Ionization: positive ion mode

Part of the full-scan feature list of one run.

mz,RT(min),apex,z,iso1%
273.955,3.02,9.4e3,-,-
100.112,3.02,9.3e3,-,-
120.081,3.02,9.1e3,-,-
216.953,3.02,5.1e3,-,-
167.011,3.02,2.0e4,-,-
257.975,3.02,5.2e3,-,-
184.002,3.03,1.4e4,-,-
608.385,3.03,6.0e4,1,23
613.339,3.03,3.1e4,1,24
626.842,3.03,2.4e4,2,43
626.592,3.03,1.6e4,2,110
218.151,3.03,5.8e3,-,-
905.870,3.05,7.3e3,3,99
532.916,3.05,6.7e3,3,95
520.269,3.06,3.3e4,3,82
779.894,3.06,8.9e3,2,72
400.195,3.06,5.2e3,-,-
860.884,3.06,7.5e4,-,-
870.872,3.06,2.4e4,2,59
472.273,3.06,2.0e4,3,80
696.698,3.06,1.6e4,1,21
697.097,3.06,1.4e4,-,-
645.079,3.06,1.4e4,2,53
644.827,3.06,1.1e4,2,104
870.371,3.06,1.1e4,-,-
866.883,3.06,9.2e3,2,68
696.503,3.06,8.4e3,-,-
866.632,3.06,7.6e3,2,113
859.762,3.06,6.2e3,3,96
515.419,3.07,5.9e4,1,29
870.621,3.07,2.0e4,2,106
696.900,3.07,1.9e4,1,9
697.304,3.07,9.9e3,-,-
697.497,3.07,6.2e3,-,-
501.617,3.07,5.8e3,3,50
619.299,3.07,5.1e3,2,39
609.811,3.08,3.4e4,-,-
609.561,3.08,2.6e4,2,91
610.309,3.08,1.2e4,-,-
812.407,3.08,9.2e3,3,125
592.050,3.08,9.2e3,-,-
501.288,3.08,7.7e3,3,75
591.801,3.08,7.3e3,-,-
481.236,3.08,5.5e3,3,75
488.048,3.08,5.5e3,-,-
556.990,3.09,2.2e4,3,89
652.411,3.09,3.3e4,1,25
657.365,3.09,1.7e4,1,30
849.119,3.09,6.6e3,2,55
569.636,3.09,5.4e3,3,81
427.731,3.09,5.2e3,-,-
675.504,3.10,6.5e4,-,-
844.131,3.10,6.1e4,1,4
674.703,3.10,5.9e4,1,61
853.112,3.10,1.6e4,2,54
852.865,3.10,1.4e4,2,88
682.694,3.10,1.0e4,-,-
682.493,3.10,8.7e3,1,22
682.892,3.10,7.6e3,-,-
683.096,3.10,6.0e3,-,-
843.122,3.10,4.9e4,-,-
539.297,3.10,1.8e4,3,90
848.869,3.10,5.1e3,2,106
451.217,3.12,1.7e4,1,21
243.206,3.12,1.5e4,1,17
470.761,3.12,2.6e4,2,57
564.302,3.13,1.4e4,1,31
526.313,3.14,6.0e3,-,-
696.437,3.14,2.3e4,-,-
273.166,3.14,1.7e4,1,11
701.399,3.14,1.3e4,-,-
713.425,3.14,1.1e4,1,41
348.723,3.14,6.2e3,2,40
357.219,3.14,5.9e3,-,-
713.419,3.15,1.1e4,1,41
724.347,3.15,5.4e3,2,66
229.139,3.15,1.4e4,1,14
239.088,3.16,3.5e4,-,-
260.185,3.16,1.3e4,-,-
572.834,3.16,8.7e3,2,63
792.424,3.16,6.8e3,3,152
535.623,3.17,5.4e3,3,93
393.236,3.17,5.2e3,-,-
97.991,3.18,4.7e4,-,-
241.102,3.18,4.6e4,-,-
740.462,3.19,1.6e4,1,30
745.416,3.19,7.9e3,-,-
370.734,3.19,7.1e3,-,-
930.384,3.21,1.8e4,3,109
930.217,3.21,1.1e4,3,182
458.207,3.21,5.9e3,2,44
430.244,3.21,5.1e4,1,18
936.707,3.21,5.2e3,3,120
271.114,3.22,5.2e3,-,-
517.670,3.23,6.7e3,-,-
646.576,3.23,3.9e4,-,-
646.327,3.23,2.7e4,2,114
647.077,3.23,1.4e4,-,-
517.465,3.23,1.1e4,-,-
784.487,3.23,1.0e4,1,36
